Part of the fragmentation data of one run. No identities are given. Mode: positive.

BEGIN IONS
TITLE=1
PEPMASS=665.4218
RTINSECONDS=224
89.060 78
131.072 21
133.086 100
144.078 34
155.103 14
177.117 43
656.911 22
657.397 22
659.387 51
665.413 58
END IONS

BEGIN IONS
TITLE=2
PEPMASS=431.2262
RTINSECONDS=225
80.057 12
89.061 15
102.060 5
124.082 9
133.086 20
155.101 9
177.090 4
177.111 7
178.116 5
431.224 100
END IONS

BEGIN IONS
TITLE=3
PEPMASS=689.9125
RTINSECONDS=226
89.060 68
133.087 75
177.112 55
221.142 29
678.925 58
679.419 41
681.400 19
687.436 100
687.929 45
689.912 89
END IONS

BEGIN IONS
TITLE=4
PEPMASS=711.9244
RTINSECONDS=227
89.055 15
133.091 23
175.095 17
700.928 36
701.431 34
701.947 19
703.419 30
709.452 69
709.946 45
711.930 100
END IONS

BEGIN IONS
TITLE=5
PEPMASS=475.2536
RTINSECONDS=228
89.061 37
102.067 9
133.086 42
155.099 8
166.091 14
177.113 28
188.104 7
199.129 10
221.138 8
475.253 100
END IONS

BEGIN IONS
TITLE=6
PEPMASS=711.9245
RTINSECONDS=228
89.061 45
124.081 19
133.086 99
177.117 27
701.439 18
701.944 20
703.407 26
709.448 30
709.941 28
711.922 100
END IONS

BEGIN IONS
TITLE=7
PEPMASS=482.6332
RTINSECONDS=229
89.061 51
102.067 23
124.083 40
133.087 100
144.072 18
155.101 41
166.092 31
177.111 23
199.127 20
221.142 23
END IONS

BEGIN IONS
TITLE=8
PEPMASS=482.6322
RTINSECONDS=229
89.061 56
102.067 17
124.082 20
133.086 71
144.079 20
155.101 16
166.091 18
177.113 100
199.127 22
221.137 20
END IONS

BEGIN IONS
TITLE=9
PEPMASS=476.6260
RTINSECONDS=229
80.054 19
89.061 52
102.068 51
124.082 24
133.087 100
144.079 19
146.094 24
155.104 26
177.112 73
221.137 17
END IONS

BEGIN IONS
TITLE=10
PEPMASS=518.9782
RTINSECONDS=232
87.046 23
89.060 88
117.091 31
124.084 24
133.088 100
146.095 39
177.113 70
199.129 28
221.136 22
243.148 24
END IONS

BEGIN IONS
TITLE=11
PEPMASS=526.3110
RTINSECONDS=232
89.060 95
133.087 100
144.078 28
155.101 26
166.091 40
177.112 73
199.125 19
210.119 28
215.130 23
221.139 26
END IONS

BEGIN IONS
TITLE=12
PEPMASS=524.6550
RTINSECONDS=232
89.061 100
124.080 16
133.085 90
144.077 19
155.102 15
166.093 21
177.116 56
199.124 22
221.138 35
232.132 16
END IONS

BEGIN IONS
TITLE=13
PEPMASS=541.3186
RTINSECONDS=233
89.061 100
133.087 59
144.076 18
166.091 21
177.115 51
188.104 24
215.129 86
254.145 36
523.307 24
535.637 17
END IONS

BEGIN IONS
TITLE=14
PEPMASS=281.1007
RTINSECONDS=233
79.054 10
120.076 8
149.133 11
152.995 11
192.043 9
195.054 17
202.150 11
205.973 9
221.086 17
281.102 100
END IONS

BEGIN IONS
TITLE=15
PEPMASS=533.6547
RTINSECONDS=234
87.045 12
89.059 39
102.070 15
124.080 16
133.088 100
155.098 14
168.109 11
177.113 58
221.141 24
243.153 14
END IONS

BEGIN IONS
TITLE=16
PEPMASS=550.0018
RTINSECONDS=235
87.045 24
89.061 86
102.069 23
133.086 100
155.100 36
177.113 70
199.127 25
210.116 20
221.139 39
243.156 20
END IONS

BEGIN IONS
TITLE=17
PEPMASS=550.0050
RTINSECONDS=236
89.061 70
102.068 27
133.087 100
144.077 10
155.101 42
168.108 14
175.100 16
177.113 54
199.126 28
221.140 19
END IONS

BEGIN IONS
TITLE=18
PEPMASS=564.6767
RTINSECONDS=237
89.061 78
124.081 24
133.087 100
146.093 22
155.101 22
168.109 14
177.113 73
188.104 23
199.127 31
221.140 32
END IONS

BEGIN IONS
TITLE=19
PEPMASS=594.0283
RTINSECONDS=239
87.046 28
89.061 100
124.082 17
133.086 85
146.094 28
155.101 26
168.109 16
177.113 72
221.142 20
243.156 16
END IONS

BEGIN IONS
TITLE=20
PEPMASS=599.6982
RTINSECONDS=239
80.055 19
89.061 100
133.086 93
166.092 32
177.112 54
188.101 22
210.117 37
221.138 27
232.129 18
243.158 24
END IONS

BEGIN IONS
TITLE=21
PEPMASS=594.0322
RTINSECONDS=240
80.054 26
89.060 100
117.091 17
133.087 89
155.103 18
177.114 57
221.139 35
243.165 21
265.168 28
591.308 17
END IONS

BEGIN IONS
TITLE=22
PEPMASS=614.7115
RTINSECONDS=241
89.061 100
113.060 19
124.081 48
133.084 80
177.113 65
199.127 20
210.117 27
221.141 54
232.134 21
265.166 21
END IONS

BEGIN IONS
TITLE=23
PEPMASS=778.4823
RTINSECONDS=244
125.097 34
133.082 27
215.125 96
216.134 26
241.145 26
259.151 41
259.776 18
595.327 21
761.440 30
778.489 100
END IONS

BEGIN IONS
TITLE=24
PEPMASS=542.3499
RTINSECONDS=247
87.045 29
89.060 32
124.083 57
133.087 100
166.086 23
177.118 25
199.133 81
210.117 14
507.321 17
542.350 27
END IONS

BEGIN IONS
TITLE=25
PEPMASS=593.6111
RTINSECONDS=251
89.062 10
117.086 6
131.068 5
133.086 7
156.102 6
199.133 17
200.136 5
203.128 6
419.777 5
591.337 100
END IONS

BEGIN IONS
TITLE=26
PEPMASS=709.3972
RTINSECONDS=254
89.062 8
222.954 8
305.166 8
421.185 7
561.042 9
563.183 11
597.012 9
625.389 12
627.075 12
709.397 100
END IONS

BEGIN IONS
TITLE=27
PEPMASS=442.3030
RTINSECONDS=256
89.061 6
131.014 4
143.108 100
149.097 4
212.166 4
304.182 4
380.848 4
389.266 5
425.274 26
440.199 4
END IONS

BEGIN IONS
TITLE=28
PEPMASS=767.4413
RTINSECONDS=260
133.086 8
145.104 9
168.107 7
177.113 8
199.133 17
260.154 8
546.161 8
727.331 9
764.636 8
767.439 100
END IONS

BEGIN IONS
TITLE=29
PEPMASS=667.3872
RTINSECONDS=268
87.048 5
100.084 4
143.108 4
146.096 5
166.093 9
177.110 9
306.146 5
551.295 5
606.975 5
667.393 100
END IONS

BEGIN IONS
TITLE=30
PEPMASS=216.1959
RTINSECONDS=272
95.084 11
97.100 6
142.006 8
150.900 8
169.156 5
174.183 91
175.182 8
198.172 7
200.951 13
216.198 100
END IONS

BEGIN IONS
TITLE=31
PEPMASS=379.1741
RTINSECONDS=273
93.072 10
121.103 12
181.122 15
215.131 6
241.148 8
241.174 8
246.143 8
319.156 13
344.262 8
379.176 100
END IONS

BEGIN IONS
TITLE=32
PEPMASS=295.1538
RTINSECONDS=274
91.058 5
94.073 4
142.973 4
177.127 5
203.077 5
216.130 3
219.875 4
233.153 3
235.131 31
295.152 100
END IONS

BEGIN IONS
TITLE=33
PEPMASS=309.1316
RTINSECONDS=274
76.930 7
183.146 10
205.155 8
227.136 8
239.138 11
249.109 12
263.131 11
307.185 20
307.210 11
309.135 100
END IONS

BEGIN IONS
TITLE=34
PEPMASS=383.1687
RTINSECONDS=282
93.069 3
121.102 23
261.150 7
263.123 4
321.168 14
322.176 7
323.143 10
324.156 3
381.189 100
383.170 100
END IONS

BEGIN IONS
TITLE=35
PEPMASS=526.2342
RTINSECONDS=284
99.037 43
152.110 41
290.170 50
345.160 69
405.188 58
408.218 40
429.201 44
465.218 87
467.228 100
469.244 70
END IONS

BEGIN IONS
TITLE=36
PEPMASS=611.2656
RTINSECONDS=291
116.963 9
241.175 13
242.933 10
299.187 9
491.220 18
549.232 13
551.247 16
580.005 12
609.274 14
611.268 100
END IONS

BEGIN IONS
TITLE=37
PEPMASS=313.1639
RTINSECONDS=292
98.975 10
148.044 7
153.127 8
195.144 8
203.121 7
239.163 6
259.147 8
275.929 8
311.179 16
313.165 100
END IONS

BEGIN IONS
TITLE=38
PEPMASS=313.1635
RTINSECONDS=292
85.030 8
109.051 7
119.076 7
127.107 6
133.101 10
238.114 6
246.104 6
252.207 7
294.211 7
313.159 100
END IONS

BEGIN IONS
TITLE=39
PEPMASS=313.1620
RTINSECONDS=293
95.086 7
123.117 7
131.086 8
136.933 8
209.115 8
220.107 9
251.132 13
254.209 7
289.062 9
313.164 100
END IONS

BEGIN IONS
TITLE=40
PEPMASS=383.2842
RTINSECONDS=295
171.139 100
172.142 15
323.158 1
343.127 2
365.251 9
366.256 3
367.257 1
381.188 4
END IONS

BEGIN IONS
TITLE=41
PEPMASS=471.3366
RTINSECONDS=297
89.059 2
133.086 3
147.117 1
171.139 100
172.142 11
177.114 1
453.307 14
454.307 4
469.208 5
471.334 4
END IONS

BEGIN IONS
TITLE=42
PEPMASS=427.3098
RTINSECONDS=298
89.061 1
133.086 3
171.139 100
172.143 13
173.142 1
343.123 1
409.279 17
410.286 3
411.281 1
427.314 1
END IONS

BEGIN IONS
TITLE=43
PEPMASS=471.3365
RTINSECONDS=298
89.060 3
133.087 3
171.139 100
172.142 12
177.113 2
303.216 2
453.308 17
454.310 5
469.207 2
471.337 4
END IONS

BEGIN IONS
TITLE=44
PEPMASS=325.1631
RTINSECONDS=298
81.074 8
95.086 4
98.985 5
123.118 14
227.125 3
250.995 4
263.163 3
265.138 11
323.183 10
325.165 100
END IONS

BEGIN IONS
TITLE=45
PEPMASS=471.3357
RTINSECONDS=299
89.063 3
133.087 3
171.139 100
172.142 11
173.142 1
177.112 1
453.307 15
454.310 5
469.198 1
471.334 3
END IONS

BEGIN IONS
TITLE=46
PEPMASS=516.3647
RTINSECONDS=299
89.060 3
133.087 5
171.139 100
172.142 9
177.112 2
497.333 24
498.338 5
499.338 1
514.359 23
516.365 1
END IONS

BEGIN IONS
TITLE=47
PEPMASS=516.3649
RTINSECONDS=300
89.061 5
133.085 5
171.139 100
172.142 11
173.145 2
303.219 2
497.334 21
498.335 4
514.359 21
516.366 1
END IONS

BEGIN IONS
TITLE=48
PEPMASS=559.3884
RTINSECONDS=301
89.060 5
133.087 6
171.139 100
172.142 10
177.115 3
303.218 2
541.359 21
542.362 8
543.362 1
559.388 16
END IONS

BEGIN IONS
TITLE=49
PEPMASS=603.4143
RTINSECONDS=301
89.061 6
133.088 6
171.139 100
172.143 11
177.112 2
303.218 1
463.252 1
585.384 16
586.388 4
603.414 16
END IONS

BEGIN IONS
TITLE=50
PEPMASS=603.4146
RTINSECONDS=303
89.061 6
133.087 8
171.139 100
172.142 10
177.113 3
303.217 1
463.254 1
585.385 14
586.383 4
603.415 17
END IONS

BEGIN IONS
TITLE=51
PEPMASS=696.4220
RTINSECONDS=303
551.301 3
696.423 100
END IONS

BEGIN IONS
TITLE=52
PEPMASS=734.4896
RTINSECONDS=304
89.061 8
133.087 9
171.139 91
172.142 10
177.113 3
215.165 2
595.329 2
717.466 9
718.464 5
734.489 100
END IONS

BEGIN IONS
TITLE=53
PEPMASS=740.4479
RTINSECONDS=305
171.140 2
172.143 3
595.333 4
738.391 1
740.449 100
END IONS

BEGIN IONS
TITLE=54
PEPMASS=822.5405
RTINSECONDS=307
89.061 9
131.072 5
133.088 8
145.100 4
171.139 100
172.142 21
177.112 10
221.135 5
684.391 4
822.542 47
END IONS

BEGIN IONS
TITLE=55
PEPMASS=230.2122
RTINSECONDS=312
85.102 8
97.095 5
109.105 4
125.097 4
184.197 5
185.211 5
202.215 28
203.223 8
212.202 11
230.214 100
END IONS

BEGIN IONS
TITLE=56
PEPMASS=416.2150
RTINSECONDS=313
107.088 3
119.086 100
120.091 15
135.082 20
136.080 3
221.149 3
341.188 4
414.218 6
414.272 4
416.218 7
END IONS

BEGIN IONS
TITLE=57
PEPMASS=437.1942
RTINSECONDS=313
192.992 7
251.073 6
365.077 7
407.117 7
409.149 8
410.158 7
412.120 11
414.185 8
430.140 10
437.198 100
END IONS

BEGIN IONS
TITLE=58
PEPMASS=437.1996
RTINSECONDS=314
138.960 8
171.125 7
215.028 7
241.186 7
243.203 7
355.133 8
356.241 7
391.149 8
407.114 8
437.196 100
END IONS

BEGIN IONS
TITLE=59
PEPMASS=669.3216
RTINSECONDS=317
131.067 8
161.043 7
197.140 7
305.248 6
357.147 100
358.146 19
373.136 6
489.345 8
558.039 9
669.321 11
END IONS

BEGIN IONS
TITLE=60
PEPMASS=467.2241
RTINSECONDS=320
97.065 10
121.102 12
147.116 13
205.157 13
206.167 9
287.164 9
401.182 11
407.205 11
414.176 9
467.228 100
END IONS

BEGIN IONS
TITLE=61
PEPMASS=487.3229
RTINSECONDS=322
131.086 14
248.174 22
385.121 14
401.158 13
413.257 32
419.181 21
426.143 21
444.149 14
485.264 14
487.322 100
END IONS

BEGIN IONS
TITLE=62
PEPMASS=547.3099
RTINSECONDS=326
117.094 3
133.090 11
166.142 4
189.166 5
249.176 7
251.055 4
351.230 4
427.261 4
545.362 4
547.309 100
END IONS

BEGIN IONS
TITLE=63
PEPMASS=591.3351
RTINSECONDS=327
118.086 13
133.085 8
147.120 6
171.140 6
172.117 7
234.159 5
273.186 5
589.356 10
589.413 5
591.336 100
END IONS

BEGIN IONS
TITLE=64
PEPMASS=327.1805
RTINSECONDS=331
125.102 6
159.010 10
171.015 6
185.027 13
186.031 14
199.043 10
209.074 9
313.278 7
325.156 7
327.181 100
END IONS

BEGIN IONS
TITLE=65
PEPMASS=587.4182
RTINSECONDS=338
89.060 4
133.088 5
199.171 100
200.173 15
419.233 1
569.392 14
570.395 3
584.275 3
585.280 2
587.420 11
END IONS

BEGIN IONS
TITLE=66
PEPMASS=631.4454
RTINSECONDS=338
89.060 7
133.087 6
177.114 4
199.170 100
200.173 14
331.246 1
613.416 11
614.416 5
615.423 2
631.448 14
END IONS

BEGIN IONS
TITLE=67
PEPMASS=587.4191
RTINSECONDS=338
89.060 5
133.087 5
177.113 2
199.170 100
200.174 11
569.389 18
570.395 7
571.395 2
584.276 2
587.418 14
END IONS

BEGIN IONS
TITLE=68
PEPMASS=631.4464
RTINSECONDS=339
89.060 5
133.087 6
177.112 2
199.170 100
200.173 14
201.173 1
463.253 1
613.415 12
614.418 3
631.443 19
END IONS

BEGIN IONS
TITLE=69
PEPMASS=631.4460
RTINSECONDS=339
89.061 5
133.087 6
177.114 3
199.170 100
200.175 13
331.250 1
463.254 2
613.415 11
614.421 4
631.446 14
END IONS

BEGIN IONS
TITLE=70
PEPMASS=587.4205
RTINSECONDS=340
89.061 4
133.086 5
177.114 2
199.171 100
200.175 14
569.391 16
570.390 5
571.394 1
584.278 2
587.421 12
END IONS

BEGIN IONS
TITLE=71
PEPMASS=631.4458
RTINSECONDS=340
89.061 5
133.087 6
177.112 3
199.170 100
200.174 12
243.195 1
463.249 2
613.413 13
614.419 3
631.444 14
END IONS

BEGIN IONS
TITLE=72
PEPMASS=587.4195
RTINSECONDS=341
89.060 6
133.087 5
177.112 3
199.170 100
200.174 12
201.177 2
569.391 14
570.395 3
584.275 2
587.420 11
END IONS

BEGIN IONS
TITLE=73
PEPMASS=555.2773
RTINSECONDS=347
95.085 8
133.084 8
177.109 10
248.748 8
327.226 9
495.250 12
496.264 10
553.253 10
553.300 13
555.279 100
END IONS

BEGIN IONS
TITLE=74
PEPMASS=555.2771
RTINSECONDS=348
85.064 7
89.061 11
149.134 8
199.172 12
222.143 7
351.189 10
493.273 10
495.253 19
553.337 36
555.281 100
END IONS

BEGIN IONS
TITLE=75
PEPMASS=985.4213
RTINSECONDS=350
169.102 8
181.108 9
371.158 11
613.334 8
683.334 7
865.384 8
925.432 13
981.442 10
983.445 43
985.432 100
END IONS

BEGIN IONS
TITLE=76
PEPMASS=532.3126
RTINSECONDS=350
103.040 68
121.101 99
159.121 46
291.124 47
322.234 53
357.195 100
417.219 65
455.260 57
478.850 45
529.354 53
END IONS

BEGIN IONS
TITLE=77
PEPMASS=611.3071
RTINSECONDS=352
177.116 21
371.228 15
429.271 15
549.306 15
551.274 24
552.286 16
608.386 18
608.885 18
609.324 30
611.308 100
END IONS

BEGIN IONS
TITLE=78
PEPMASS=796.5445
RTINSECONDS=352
143.088 4
365.211 4
371.158 11
555.291 5
574.190 5
750.429 5
792.584 6
793.477 6
793.581 13
796.550 100
END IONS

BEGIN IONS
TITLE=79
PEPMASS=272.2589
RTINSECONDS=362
109.103 7
203.048 9
230.249 96
231.254 12
244.254 8
253.215 9
254.250 12
256.251 10
270.282 9
272.261 100
END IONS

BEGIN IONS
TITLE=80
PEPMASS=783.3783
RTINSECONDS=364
89.059 23
133.088 20
171.137 19
543.296 27
721.370 25
723.361 35
779.401 29
780.374 20
781.399 99
783.379 100
END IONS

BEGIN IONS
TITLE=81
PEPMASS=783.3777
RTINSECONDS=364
131.074 15
282.231 17
483.274 32
661.355 17
663.323 17
721.364 16
722.382 15
723.360 33
781.395 92
783.379 100
END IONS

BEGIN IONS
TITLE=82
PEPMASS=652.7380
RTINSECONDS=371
85.103 22
89.061 74
133.087 100
144.079 28
177.115 56
247.208 37
451.227 23
645.068 24
651.081 46
652.734 78
END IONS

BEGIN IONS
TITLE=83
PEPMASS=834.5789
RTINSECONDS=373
89.061 11
133.087 12
177.113 6
227.202 100
228.204 15
229.207 3
817.552 3
832.551 4
833.045 4
834.578 42
END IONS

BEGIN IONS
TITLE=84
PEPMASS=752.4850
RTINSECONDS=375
89.060 1
133.087 2
227.201 3
228.204 1
551.305 3
749.447 7
749.952 6
750.451 3
752.486 100
END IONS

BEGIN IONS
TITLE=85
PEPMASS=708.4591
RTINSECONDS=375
89.060 2
133.087 2
177.113 2
507.278 3
705.425 4
705.924 4
706.425 2
708.460 100
END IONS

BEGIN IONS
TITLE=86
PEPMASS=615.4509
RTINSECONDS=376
89.060 5
133.086 7
177.113 3
227.202 100
228.205 14
229.209 2
419.225 2
597.421 17
598.425 6
615.451 19
END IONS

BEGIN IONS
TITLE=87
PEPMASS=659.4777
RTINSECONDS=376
89.061 5
133.087 6
177.112 3
227.202 100
228.206 15
229.208 2
463.252 2
641.448 9
642.451 3
659.478 15
END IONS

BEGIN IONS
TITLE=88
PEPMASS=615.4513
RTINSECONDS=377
89.061 5
133.086 6
177.113 3
227.202 100
228.205 16
229.207 2
419.226 2
597.421 17
598.425 7
615.452 19
END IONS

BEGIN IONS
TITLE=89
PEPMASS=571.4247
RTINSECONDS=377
89.060 5
133.087 4
177.114 2
227.202 100
228.205 17
229.208 1
553.396 16
554.398 4
555.403 1
571.424 9
END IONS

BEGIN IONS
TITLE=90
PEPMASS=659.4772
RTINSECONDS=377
89.060 6
133.087 7
177.113 3
227.202 100
228.205 18
229.209 1
463.252 2
641.447 10
642.451 3
659.477 16
END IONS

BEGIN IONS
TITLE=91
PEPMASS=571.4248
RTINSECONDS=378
89.061 4
133.087 4
177.113 2
227.202 100
228.205 15
229.208 2
553.396 15
554.398 4
555.399 1
571.426 10
END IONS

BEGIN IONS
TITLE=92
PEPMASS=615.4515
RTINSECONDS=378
89.060 5
133.087 6
177.114 2
227.202 100
228.205 15
229.208 1
419.225 1
597.421 12
598.426 5
615.450 12
END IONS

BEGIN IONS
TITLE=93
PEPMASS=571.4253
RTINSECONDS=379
89.060 4
133.087 4
177.113 2
227.202 100
228.205 15
229.208 2
553.395 14
554.399 4
555.399 1
571.424 8
END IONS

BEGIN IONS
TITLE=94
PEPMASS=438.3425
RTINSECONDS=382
89.060 1
133.086 1
227.202 100
228.204 15
421.316 12
422.319 1
438.344 2
END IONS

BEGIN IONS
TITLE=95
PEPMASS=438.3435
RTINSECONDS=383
133.085 2
227.202 100
228.171 1
228.205 17
229.209 1
421.318 11
422.319 2
438.341 3
END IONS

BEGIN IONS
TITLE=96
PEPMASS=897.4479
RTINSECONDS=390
657.370 18
717.377 10
835.449 14
836.454 10
837.426 18
893.587 18
894.579 11
895.466 72
895.600 10
897.450 100
END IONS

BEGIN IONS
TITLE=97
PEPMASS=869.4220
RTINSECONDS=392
307.242 16
687.374 8
749.379 8
807.407 9
809.384 9
810.375 9
866.573 10
867.439 46
867.552 13
869.416 100
END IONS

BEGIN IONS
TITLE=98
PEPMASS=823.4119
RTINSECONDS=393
523.309 13
583.331 12
584.326 6
643.338 7
703.365 9
763.373 7
820.501 11
820.608 8
821.515 17
823.408 100
END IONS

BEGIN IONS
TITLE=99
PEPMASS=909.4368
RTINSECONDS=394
185.132 9
227.200 10
228.206 7
609.342 9
669.363 6
729.381 12
849.419 13
906.595 9
907.558 9
909.447 100
END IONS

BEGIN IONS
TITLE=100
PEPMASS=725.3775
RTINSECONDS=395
425.267 6
485.281 8
545.305 9
605.333 9
606.331 8
663.367 8
665.350 15
666.353 8
723.391 42
725.371 100
END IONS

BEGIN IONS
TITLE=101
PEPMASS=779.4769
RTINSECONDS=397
227.201 11
228.204 11
305.245 5
325.270 5
661.350 8
721.376 7
775.490 7
776.471 12
777.494 12
779.477 100
END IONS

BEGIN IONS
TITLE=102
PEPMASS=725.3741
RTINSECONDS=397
227.201 12
425.272 8
485.295 6
545.307 7
605.332 7
663.364 6
665.346 22
666.357 12
723.392 31
725.376 100
END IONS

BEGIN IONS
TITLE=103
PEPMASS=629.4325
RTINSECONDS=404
89.061 16
121.099 15
133.088 22
227.199 100
228.205 41
255.237 13
375.291 11
417.756 10
451.228 11
627.396 33
END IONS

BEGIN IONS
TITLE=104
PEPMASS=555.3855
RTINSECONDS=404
89.060 7
227.201 100
228.206 13
231.214 6
255.230 7
433.264 3
493.273 7
513.342 4
553.297 21
555.390 11
END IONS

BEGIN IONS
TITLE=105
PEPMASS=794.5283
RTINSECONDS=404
89.062 100
121.062 48
133.084 48
135.082 46
227.204 47
252.167 43
490.348 45
748.484 44
791.492 56
792.466 47
END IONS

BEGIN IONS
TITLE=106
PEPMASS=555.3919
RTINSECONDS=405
89.058 2
227.202 100
228.203 16
229.210 3
231.211 4
255.233 8
509.367 2
537.367 2
553.296 13
555.396 17
END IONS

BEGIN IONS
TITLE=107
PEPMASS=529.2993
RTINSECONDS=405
89.061 19
221.138 12
227.199 12
255.233 68
256.236 18
457.277 35
509.399 11
526.303 12
526.331 12
529.299 100
END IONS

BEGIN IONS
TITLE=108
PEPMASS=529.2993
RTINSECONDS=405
89.061 7
133.086 5
255.233 44
256.237 9
457.275 10
471.297 5
509.407 5
522.347 5
527.343 5
529.300 100
END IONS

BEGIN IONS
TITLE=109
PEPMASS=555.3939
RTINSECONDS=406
89.061 2
133.086 6
227.201 100
228.204 9
231.215 3
255.232 11
509.377 4
553.295 8
553.327 7
555.394 18
END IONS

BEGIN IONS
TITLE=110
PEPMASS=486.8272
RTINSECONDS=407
89.061 7
133.088 10
199.121 7
255.233 100
256.234 9
257.240 7
333.196 5
353.281 4
413.255 19
485.273 66
END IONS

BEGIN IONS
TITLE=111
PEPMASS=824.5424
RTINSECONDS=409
255.233 3
256.235 4
257.241 1
595.328 2
820.578 2
824.543 100
END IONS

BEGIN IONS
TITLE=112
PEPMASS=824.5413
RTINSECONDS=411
255.232 2
256.238 2
257.239 1
595.336 2
820.593 2
824.543 100
END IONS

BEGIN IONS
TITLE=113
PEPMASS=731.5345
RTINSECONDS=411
89.060 5
133.087 6
177.113 2
255.233 100
256.236 18
257.240 1
507.278 2
713.506 6
714.513 2
731.536 15
END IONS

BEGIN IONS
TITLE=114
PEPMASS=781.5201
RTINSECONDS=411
551.302 1
779.513 100
781.518 12
END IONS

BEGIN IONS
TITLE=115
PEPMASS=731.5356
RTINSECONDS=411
89.060 4
133.087 7
177.113 2
255.233 100
256.237 16
257.239 1
507.279 1
713.504 9
714.508 3
731.534 28
END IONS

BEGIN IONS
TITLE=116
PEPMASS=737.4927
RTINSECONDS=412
507.278 1
735.487 100
737.494 10
END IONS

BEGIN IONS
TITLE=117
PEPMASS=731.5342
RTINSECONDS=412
89.060 5
133.087 5
177.112 1
255.233 100
256.236 18
257.239 2
507.280 3
713.504 6
714.506 1
731.534 17
END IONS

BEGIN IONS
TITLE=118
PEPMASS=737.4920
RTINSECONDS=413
507.277 1
735.487 100
737.493 10
END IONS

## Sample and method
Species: Homo sapiens
Acquired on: maXis impact HD
Study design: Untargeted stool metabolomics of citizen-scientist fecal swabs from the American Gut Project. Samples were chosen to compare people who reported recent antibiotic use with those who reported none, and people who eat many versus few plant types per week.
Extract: 90% ethanol-water
Method: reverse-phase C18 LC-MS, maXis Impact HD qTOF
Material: stool (fecal swab)
Study: American Gut Phase 1 - Metabolomics
Tags: human, stool, fecal, metabolome
